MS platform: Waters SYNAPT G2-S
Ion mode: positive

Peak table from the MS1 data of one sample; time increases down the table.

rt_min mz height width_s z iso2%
15.27 556.442 1.4e2 14 - -
15.29 516.543 1.7e2 21 - -
15.29 174.090 1.7e2 16 - -
15.30 339.372 2.5e2 14 - -
15.30 271.167 2.1e2 9 - -
15.30 423.198 1.8e2 20 - -
15.30 368.424 1.7e2 18 - -
15.30 356.070 1.5e2 16 - -
15.32 761.224 4.5e2 14 - -
15.32 187.126 2.9e2 9 - -
15.32 138.055 1.8e2 8 - -
15.32 681.494 1.6e2 22 - -
15.32 280.093 1.5e2 6 - -
15.35 711.210 3.2e2 13 - -
15.35 799.238 1.3e2 11 - -
15.37 310.199 2.1e2 14 - -
15.37 231.123 2.0e2 10 - -
15.37 148.087 1.8e2 22 - -
15.37 179.119 1.5e2 14 - -
15.37 570.598 1.5e2 9 - -
15.37 210.185 1.4e2 6 - -
15.37 355.073 1.4e2 8 - -
15.37 637.465 1.3e2 10 - -
15.38 836.239 2.7e2 4 - -
15.38 226.180 2.7e2 42 - -
15.38 399.249 1.6e2 17 - -
15.42 176.875 3.8e2 16 - -
15.42 515.529 2.8e2 7 - -
15.42 144.031 1.9e2 7 - -
15.43 835.242 4.0e2 8 - -
15.45 160.901 2.5e2 22 - -
15.47 125.070 1.4e2 32 - -
15.49 751.233 3.8e2 3 - -
15.49 213.112 2.5e2 15 - -
15.52 688.197 2.7e2 24 - -
15.52 181.171 1.9e2 31 - -
15.52 614.181 1.7e2 6 - -
15.52 286.335 1.6e2 5 - -
15.54 761.210 4.3e2 3 - -
15.54 516.536 1.9e2 15 - -
15.55 570.456 2.2e2 16 - -
15.57 663.453 1.5e2 20 - -
15.59 694.182 2.3e2 10 - -
15.59 571.597 1.3e2 11 - -
15.62 612.189 3.4e2 11 - -
15.62 537.162 2.8e2 15 - -
15.62 348.322 2.5e2 10 - -
15.62 258.280 2.2e2 8 - -
15.62 753.218 1.7e2 6 - -
15.63 615.453 1.9e2 22 - -
15.63 336.193 1.6e2 6 - -
15.63 170.128 1.4e2 13 - -
15.65 637.466 1.5e2 17 - -
15.67 835.234 4.4e2 30 - -
15.67 176.875 3.4e2 37 - -
15.67 374.340 2.1e2 12 - -
15.67 780.158 1.9e2 5 - -
15.67 413.264 1.9e2 8 - -
15.67 195.185 1.8e2 7 - -
15.67 423.200 1.6e2 8 - -
15.69 194.153 4.7e2 23 - -
15.69 613.175 2.5e2 8 - -
15.69 213.115 1.4e2 8 - -
15.70 212.236 4.3e2 15 - -
15.70 799.251 2.9e2 10 - -
15.70 731.136 2.1e2 14 - -
15.70 401.216 1.6e2 9 - -
15.72 711.205 4.1e2 12 - -
15.72 368.423 3.1e2 8 - -
15.72 230.248 2.5e2 38 - -
15.72 688.207 2.3e2 5 - -
15.72 143.037 1.7e2 6 - -
15.74 359.238 3.0e2 7 - -
15.74 139.914 2.0e2 21 - -
15.74 132.056 1.8e2 5 - -
15.74 488.514 1.4e2 18 - -
15.75 297.141 2.7e2 11 - -
15.75 139.123 2.4e2 25 - -
15.77 536.170 2.6e2 8 - -
15.77 271.166 2.2e2 22 - -
15.77 781.144 2.0e2 31 - -
15.77 351.098 1.5e2 31 - -
15.77 125.082 1.4e2 5 - -
15.79 752.231 4.9e2 24 - -
15.79 149.024 3.2e2 22 - -
15.79 273.167 1.6e2 20 - -
15.79 731.127 1.5e2 7 - -
15.81 355.068 2.9e2 15 - -
15.82 281.089 2.4e2 27 - -
15.82 389.394 1.7e2 10 - -
15.82 355.286 1.4e2 16 - -
15.82 503.106 1.3e2 9 - -
15.84 399.248 2.4e2 15 - -
15.84 779.147 2.0e2 36 - -
15.84 332.307 1.9e2 10 - -
15.86 693.183 3.5e2 5 - -
15.86 613.181 3.0e2 24 - -
15.86 538.162 2.3e2 17 - -
15.86 203.187 1.5e2 7 - -
15.86 209.202 1.4e2 7 - -
